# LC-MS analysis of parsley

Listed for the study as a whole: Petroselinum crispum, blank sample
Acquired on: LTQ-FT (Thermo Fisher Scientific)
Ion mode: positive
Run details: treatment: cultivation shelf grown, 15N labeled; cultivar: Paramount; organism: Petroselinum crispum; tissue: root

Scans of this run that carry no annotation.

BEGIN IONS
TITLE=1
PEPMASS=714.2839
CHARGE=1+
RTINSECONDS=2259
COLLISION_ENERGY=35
211.109 100
270.244 3
288.975 13
319.184 6
325.054 67
444.982 4
486.918 5
494.499 4
534.299 3
535.118 4
581.785 7
600.018 3
607.236 3
617.599 12
638.484 5
652.470 8
656.793 6
665.661 7
666.860 4
677.250 17
695.422 25
696.598 11
END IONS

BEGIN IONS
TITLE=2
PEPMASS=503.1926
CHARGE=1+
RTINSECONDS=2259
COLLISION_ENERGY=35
176.803 4
186.962 4
199.228 5
209.264 7
268.193 4
281.264 5
311.300 19
323.149 66
333.221 5
341.229 92
351.122 16
362.985 4
371.374 68
373.193 13
383.068 5
387.344 7
415.261 9
430.086 3
435.411 5
439.241 5
455.530 4
463.105 7
467.095 24
473.461 14
484.519 19
485.348 100
486.018 3
493.976 8
END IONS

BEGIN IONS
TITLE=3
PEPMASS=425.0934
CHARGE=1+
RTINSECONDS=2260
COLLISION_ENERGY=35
137.046 6
156.120 5
217.222 7
230.823 20
257.155 10
273.186 6
276.861 14
287.270 5
295.200 7
297.056 7
302.367 6
302.995 21
306.718 8
325.118 6
335.104 5
337.255 7
351.203 11
352.318 5
354.103 5
356.180 6
360.653 12
365.154 6
379.002 20
379.736 5
389.285 15
406.200 63
407.086 100
408.873 10
END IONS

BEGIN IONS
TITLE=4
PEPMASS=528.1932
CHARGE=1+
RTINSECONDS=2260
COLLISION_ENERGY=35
230.983 15
248.823 26
260.993 8
299.044 5
317.084 3
320.843 2
365.260 9
366.128 6
388.901 17
405.938 8
406.807 57
424.913 100
459.903 12
466.382 2
510.342 4
518.953 3
END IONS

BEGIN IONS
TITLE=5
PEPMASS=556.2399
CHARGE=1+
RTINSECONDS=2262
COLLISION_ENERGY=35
161.039 2
217.050 2
235.168 11
252.175 2
276.134 2
305.164 5
311.253 14
323.182 26
341.105 83
358.800 23
379.158 11
380.214 3
393.889 4
407.010 4
423.069 2
503.378 5
509.453 7
510.212 3
511.286 3
520.142 6
520.959 100
537.595 3
538.346 6
END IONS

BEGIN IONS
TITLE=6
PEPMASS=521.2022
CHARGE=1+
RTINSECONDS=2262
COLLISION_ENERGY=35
162.043 14
181.183 12
215.155 18
218.194 12
228.010 12
274.093 100
283.319 22
298.853 18
306.874 14
335.184 13
340.076 25
341.276 24
343.113 13
356.932 11
360.042 26
377.890 12
382.125 18
430.434 11
433.160 29
438.063 28
447.780 13
464.251 12
478.305 22
486.344 33
494.201 13
495.900 20
504.000 33
513.750 23
END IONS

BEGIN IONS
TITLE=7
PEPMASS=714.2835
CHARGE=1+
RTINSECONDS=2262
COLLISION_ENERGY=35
210.977 100
273.221 3
288.994 3
301.310 3
319.168 12
325.046 42
361.223 4
369.178 3
373.185 4
389.221 5
427.348 4
486.751 3
518.616 2
525.365 5
532.551 2
534.628 3
541.583 6
551.388 3
581.596 4
588.767 5
589.483 3
590.452 2
617.422 3
639.442 3
667.173 3
677.449 4
695.335 29
END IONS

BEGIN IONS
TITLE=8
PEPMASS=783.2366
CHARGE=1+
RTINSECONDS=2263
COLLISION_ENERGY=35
285.156 11
325.127 11
351.160 17
427.091 22
438.249 16
488.430 17
489.354 10
493.369 12
505.337 21
516.374 16
527.312 15
571.660 15
601.216 22
607.249 33
611.850 31
621.467 100
663.374 22
706.746 17
715.362 50
736.862 21
764.301 43
765.499 60
END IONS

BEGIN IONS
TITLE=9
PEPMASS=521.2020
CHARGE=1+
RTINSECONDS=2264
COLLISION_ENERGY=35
160.988 17
162.006 19
162.864 10
231.183 19
235.103 8
263.322 14
273.121 100
279.338 8
301.006 8
311.266 15
315.014 11
323.197 15
341.132 36
345.700 8
359.045 13
367.263 7
381.031 38
417.319 15
445.114 11
456.285 16
475.258 17
477.347 45
485.377 54
503.086 34
END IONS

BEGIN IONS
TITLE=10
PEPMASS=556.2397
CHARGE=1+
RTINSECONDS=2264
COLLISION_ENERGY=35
161.060 3
187.055 3
217.129 2
234.973 6
311.230 8
323.223 25
329.212 3
341.151 88
347.042 2
358.905 23
379.157 9
394.109 4
452.861 4
502.786 4
503.393 12
510.534 3
520.122 9
520.951 100
532.013 3
537.135 8
538.299 9
546.589 2
END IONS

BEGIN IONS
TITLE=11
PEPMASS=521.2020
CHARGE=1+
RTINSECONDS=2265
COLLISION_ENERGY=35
179.886 11
274.137 72
278.974 15
283.106 21
298.230 30
316.200 21
325.342 14
326.148 18
342.960 31
346.036 20
426.232 19
428.669 12
436.118 18
437.454 20
454.115 17
457.144 20
460.930 38
478.368 21
479.489 54
485.357 21
486.159 15
504.115 100
513.220 81
END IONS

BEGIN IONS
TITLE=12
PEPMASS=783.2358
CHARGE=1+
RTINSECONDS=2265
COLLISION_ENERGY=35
273.300 18
345.412 10
385.306 9
441.315 10
459.212 9
491.397 11
517.106 7
571.583 13
599.501 20
603.665 7
607.224 21
621.248 100
651.637 15
660.142 17
729.332 15
739.382 29
752.718 16
762.595 12
764.163 8
765.281 30
END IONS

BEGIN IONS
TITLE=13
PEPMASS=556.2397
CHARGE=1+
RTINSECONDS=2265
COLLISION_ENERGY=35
219.183 3
235.200 3
273.126 3
276.955 7
291.249 9
305.099 4
323.166 17
324.230 3
328.994 4
334.925 7
336.916 13
341.196 62
342.183 12
358.834 26
359.905 9
377.193 3
395.133 5
397.007 13
469.036 3
497.069 7
503.312 9
513.372 3
520.264 12
520.969 100
521.938 32
538.369 12
539.301 11
547.126 4
END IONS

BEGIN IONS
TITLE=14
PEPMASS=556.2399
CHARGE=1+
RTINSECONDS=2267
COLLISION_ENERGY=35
162.964 3
235.097 8
311.103 11
323.236 25
325.109 3
341.147 88
358.433 6
359.092 19
379.164 5
393.990 8
485.216 2
503.095 10
519.987 11
520.871 100
537.225 5
538.338 5
END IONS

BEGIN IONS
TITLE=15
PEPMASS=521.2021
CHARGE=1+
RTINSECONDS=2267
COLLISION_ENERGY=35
161.028 100
181.125 35
182.995 21
204.037 25
273.169 88
324.171 25
325.254 19
343.359 21
344.188 23
346.309 56
356.168 29
359.131 27
365.358 19
378.346 31
382.149 25
401.973 19
414.266 21
441.188 29
442.182 21
459.033 19
464.289 45
475.463 21
485.984 54
491.251 31
498.547 23
503.415 80
504.279 88
508.859 45
END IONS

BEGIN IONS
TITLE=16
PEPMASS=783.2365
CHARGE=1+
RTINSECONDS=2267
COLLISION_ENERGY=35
343.343 23
409.346 22
427.333 14
473.903 25
519.294 21
529.083 14
571.841 19
617.137 16
621.145 100
653.400 14
683.457 19
692.988 16
718.078 21
737.212 26
738.692 23
753.694 29
764.348 18
766.943 15
END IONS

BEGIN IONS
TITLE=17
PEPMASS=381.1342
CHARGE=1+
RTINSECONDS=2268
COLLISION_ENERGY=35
246.107 9
247.052 100
362.303 2
363.249 17
END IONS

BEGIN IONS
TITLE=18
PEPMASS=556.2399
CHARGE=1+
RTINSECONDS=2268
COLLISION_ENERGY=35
175.102 3
235.088 3
275.078 3
277.095 8
311.167 8
312.126 3
323.248 14
324.390 3
335.081 15
336.997 15
341.125 78
342.189 22
358.901 32
359.912 6
379.123 5
394.424 3
395.161 6
397.038 10
467.425 3
483.010 2
503.067 7
513.153 3
516.190 2
520.304 13
521.029 100
522.085 26
539.345 11
545.648 3
END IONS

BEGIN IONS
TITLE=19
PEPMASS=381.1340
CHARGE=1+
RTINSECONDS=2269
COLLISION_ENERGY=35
246.949 100
363.063 17
END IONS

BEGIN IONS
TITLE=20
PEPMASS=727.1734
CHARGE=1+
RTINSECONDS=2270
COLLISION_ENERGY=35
271.174 9
317.120 100
359.152 8
433.228 15
461.234 2
479.129 73
547.136 6
565.198 23
595.168 11
END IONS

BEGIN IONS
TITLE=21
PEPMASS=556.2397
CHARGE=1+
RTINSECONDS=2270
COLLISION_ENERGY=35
219.090 5
234.982 4
276.920 12
279.332 3
311.192 5
323.280 18
324.339 3
325.250 3
335.138 16
336.948 10
341.056 81
342.065 18
347.144 3
358.961 33
377.268 3
394.976 3
396.314 3
397.116 19
437.058 7
494.732 4
503.067 12
504.044 4
518.185 3
520.829 100
522.030 28
538.366 8
539.278 18
547.759 6
END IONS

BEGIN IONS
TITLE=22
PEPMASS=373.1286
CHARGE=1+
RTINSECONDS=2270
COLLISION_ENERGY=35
207.111 3
219.020 24
231.042 4
297.113 2
299.314 3
313.317 4
325.283 16
327.188 4
329.296 5
341.208 3
343.119 73
354.212 6
355.205 100
363.697 4
END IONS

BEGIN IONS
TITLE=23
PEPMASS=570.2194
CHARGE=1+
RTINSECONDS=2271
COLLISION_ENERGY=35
161.000 4
162.054 6
310.961 7
323.269 8
325.356 9
343.345 5
355.105 32
372.965 100
375.223 12
396.175 4
409.416 9
427.926 5
439.268 11
443.662 5
479.492 6
482.386 16
485.199 5
488.350 4
520.517 8
521.432 7
522.165 4
532.752 4
534.926 15
537.021 4
551.123 25
552.125 28
558.539 5
559.381 5
END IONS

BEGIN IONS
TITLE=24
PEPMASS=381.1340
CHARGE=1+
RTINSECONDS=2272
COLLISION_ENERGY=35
247.085 100
362.404 3
363.195 17
END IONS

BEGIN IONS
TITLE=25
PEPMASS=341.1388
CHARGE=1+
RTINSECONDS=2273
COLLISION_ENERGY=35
136.995 23
161.017 5
175.004 6
177.074 3
187.114 10
189.081 3
217.134 12
271.080 12
291.089 22
309.123 7
311.210 30
313.284 3
323.206 100
END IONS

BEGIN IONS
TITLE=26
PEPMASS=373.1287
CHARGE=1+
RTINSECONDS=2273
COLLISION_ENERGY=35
174.920 3
201.170 2
219.070 9
285.335 4
291.020 3
295.203 2
298.965 5
309.247 3
311.095 8
312.908 10
322.979 4
325.241 3
327.102 9
329.097 8
337.273 3
341.258 3
343.118 52
345.399 2
355.154 100
END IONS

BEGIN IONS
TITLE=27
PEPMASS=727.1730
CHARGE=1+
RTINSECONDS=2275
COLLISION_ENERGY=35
271.180 2
302.111 2
317.101 100
359.151 6
433.191 5
479.161 66
547.237 5
565.100 17
595.275 3
END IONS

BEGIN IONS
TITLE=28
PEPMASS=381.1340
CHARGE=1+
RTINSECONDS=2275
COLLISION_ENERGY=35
247.081 100
248.069 20
363.169 15
364.242 4
END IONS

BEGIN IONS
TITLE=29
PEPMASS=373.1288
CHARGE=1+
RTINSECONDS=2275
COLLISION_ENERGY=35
174.979 5
178.845 3
188.914 2
201.109 2
210.099 3
219.036 13
253.165 2
257.208 2
279.022 5
285.116 3
287.283 3
288.090 3
291.733 4
311.007 6
313.381 5
323.200 9
325.232 6
327.235 17
329.296 12
343.158 66
344.887 2
352.433 7
355.142 100
363.694 6
END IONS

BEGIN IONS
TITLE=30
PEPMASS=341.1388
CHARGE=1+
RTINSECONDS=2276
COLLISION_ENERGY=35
136.992 23
161.091 6
174.989 6
187.064 7
189.087 5
217.059 9
263.161 3
271.107 10
291.128 22
309.132 7
311.194 28
313.302 3
323.235 100
END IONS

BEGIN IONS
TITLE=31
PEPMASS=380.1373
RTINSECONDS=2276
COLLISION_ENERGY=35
246.125 100
247.068 16
361.184 3
362.215 19
363.245 3
END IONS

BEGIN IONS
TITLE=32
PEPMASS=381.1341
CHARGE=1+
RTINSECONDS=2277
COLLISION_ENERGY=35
247.081 100
248.065 17
363.180 16
364.194 4
END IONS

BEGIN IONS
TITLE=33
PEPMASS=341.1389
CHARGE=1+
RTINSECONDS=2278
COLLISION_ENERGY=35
137.047 23
161.053 7
175.084 6
186.971 8
189.107 4
217.127 7
259.078 2
263.176 3
271.220 10
279.177 3
291.148 23
297.240 3
309.250 8
311.213 24
313.209 3
323.170 100
END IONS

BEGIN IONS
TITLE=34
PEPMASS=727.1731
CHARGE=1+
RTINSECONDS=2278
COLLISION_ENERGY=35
317.113 100
318.218 12
359.180 8
433.207 3
461.242 2
479.076 79
480.139 11
547.180 9
565.102 22
566.076 5
595.130 3
END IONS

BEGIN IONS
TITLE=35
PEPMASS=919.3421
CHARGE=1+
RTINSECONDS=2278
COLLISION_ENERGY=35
559.162 13
592.452 15
606.621 27
757.778 22
789.149 15
855.653 22
888.042 19
899.984 21
900.979 100
END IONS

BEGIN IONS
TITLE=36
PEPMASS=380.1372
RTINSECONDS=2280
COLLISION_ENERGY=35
245.112 4
246.087 100
247.141 12
362.234 16
363.180 3
END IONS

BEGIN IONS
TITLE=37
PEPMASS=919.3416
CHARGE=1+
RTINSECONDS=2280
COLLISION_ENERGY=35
331.240 63
613.478 55
757.366 63
786.384 100
789.651 48
END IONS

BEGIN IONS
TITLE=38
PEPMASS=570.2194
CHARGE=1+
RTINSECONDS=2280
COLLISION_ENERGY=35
163.090 7
187.003 5
219.055 12
249.147 8
294.249 7
303.267 9
311.113 12
323.120 12
325.202 6
343.278 7
355.283 50
362.420 6
372.375 24
373.095 100
398.975 6
418.878 14
437.193 17
438.252 8
488.893 9
496.267 6
502.151 6
510.440 10
511.219 12
526.238 11
540.688 7
551.171 13
551.979 11
553.021 6
END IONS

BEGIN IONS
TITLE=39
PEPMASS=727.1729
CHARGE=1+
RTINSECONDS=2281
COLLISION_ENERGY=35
317.109 100
318.204 13
359.162 7
433.234 3
479.091 70
480.190 11
547.172 8
565.076 23
566.182 4
595.250 2
709.167 2
END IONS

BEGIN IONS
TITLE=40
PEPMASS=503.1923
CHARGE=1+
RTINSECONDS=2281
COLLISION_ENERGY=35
271.193 14
311.178 3
323.226 4
339.242 2
341.245 5
385.247 41
439.489 2
467.360 16
484.732 9
485.389 100
END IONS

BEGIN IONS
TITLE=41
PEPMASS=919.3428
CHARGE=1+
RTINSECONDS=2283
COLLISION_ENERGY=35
505.282 66
517.271 37
651.346 59
729.329 45
756.723 49
866.286 41
901.217 100
END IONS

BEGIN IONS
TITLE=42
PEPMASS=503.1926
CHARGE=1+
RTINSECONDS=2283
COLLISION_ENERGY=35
271.312 8
323.293 4
341.190 7
385.286 32
439.371 3
467.446 15
485.388 100
END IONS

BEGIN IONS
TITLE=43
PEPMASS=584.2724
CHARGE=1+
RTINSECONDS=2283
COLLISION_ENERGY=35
217.033 7
219.134 9
279.008 8
291.324 8
311.192 100
313.314 8
323.185 76
341.203 61
355.179 5
359.024 45
387.203 7
421.315 36
427.334 7
448.890 9
453.374 10
466.192 6
498.318 10
500.359 7
503.128 15
519.432 6
520.560 22
521.238 25
522.222 11
548.003 20
565.365 34
566.031 6
574.956 9
575.716 9
END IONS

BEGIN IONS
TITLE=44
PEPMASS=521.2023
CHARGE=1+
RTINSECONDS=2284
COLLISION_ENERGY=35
162.952 3
228.188 3
273.221 13
304.942 6
315.308 3
342.776 100
343.812 62
360.318 8
361.232 3
371.014 7
406.294 6
419.154 11
439.387 3
457.375 3
476.414 3
477.143 5
478.758 5
479.431 6
482.528 10
487.384 12
491.377 3
493.008 3
502.157 4
505.255 45
507.481 12
510.652 7
513.827 4
514.626 4
END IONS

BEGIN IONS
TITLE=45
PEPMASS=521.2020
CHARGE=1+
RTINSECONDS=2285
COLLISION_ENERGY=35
161.180 6
163.078 6
194.865 7
206.814 9
217.134 9
219.020 11
238.134 8
273.060 59
291.312 5
313.040 9
329.281 11
339.370 5
341.157 100
345.265 37
359.284 65
364.887 9
375.262 6
381.414 11
389.147 20
391.416 5
413.419 6
440.343 13
445.425 8
477.258 9
485.178 7
493.014 6
502.662 24
503.352 80
END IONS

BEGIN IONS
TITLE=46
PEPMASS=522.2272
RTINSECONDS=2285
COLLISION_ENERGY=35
162.941 4
180.874 24
223.137 10
274.105 4
295.074 2
324.951 5
342.418 47
343.043 100
359.972 3
440.191 2
486.238 4
487.057 2
504.160 15
504.893 2
END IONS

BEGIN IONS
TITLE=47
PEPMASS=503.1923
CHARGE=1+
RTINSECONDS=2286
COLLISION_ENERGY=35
271.198 13
311.079 3
323.209 5
341.186 9
385.282 33
459.373 2
467.307 31
484.462 7
485.384 100
END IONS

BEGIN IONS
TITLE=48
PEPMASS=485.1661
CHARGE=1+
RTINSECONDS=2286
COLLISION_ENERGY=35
163.081 13
201.083 11
205.165 5
237.101 37
247.107 4
258.853 5
273.181 18
277.169 3
291.170 3
303.240 5
309.164 11
323.239 6
326.914 4
337.825 3
341.203 4
363.207 5
399.381 3
420.709 3
421.481 2
438.130 4
439.514 2
441.451 4
443.803 3
449.286 6
457.090 3
466.367 7
467.401 100
478.690 4
END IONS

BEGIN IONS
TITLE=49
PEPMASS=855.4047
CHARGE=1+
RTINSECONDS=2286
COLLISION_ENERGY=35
345.307 5
379.330 7
458.787 6
459.439 21
501.193 11
537.526 3
555.417 11
591.330 82
633.190 39
669.373 4
686.424 2
687.300 7
705.331 5
722.301 10
723.442 100
731.025 3
765.429 25
819.424 6
837.228 10
END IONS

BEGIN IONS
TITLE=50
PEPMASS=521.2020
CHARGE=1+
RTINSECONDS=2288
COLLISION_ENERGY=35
237.193 4
273.143 60
290.196 7
297.043 11
326.026 14
331.250 8
341.203 69
345.143 8
349.096 28
371.353 24
381.215 8
391.076 14
397.078 9
399.279 25
403.287 13
426.452 11
431.223 8
445.281 5
448.897 9
476.235 8
485.878 27
503.341 100
END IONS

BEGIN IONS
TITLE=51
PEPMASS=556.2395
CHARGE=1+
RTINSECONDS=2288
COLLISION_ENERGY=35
161.013 4
235.079 5
252.088 5
308.324 3
311.160 16
323.260 28
327.336 3
328.965 4
341.044 100
358.944 29
376.082 3
378.207 3
393.200 8
394.083 19
403.139 3
411.771 3
465.791 3
482.179 4
491.354 3
503.243 20
511.893 6
520.372 24
521.009 87
533.188 5
534.570 3
537.391 18
538.185 11
547.433 5
END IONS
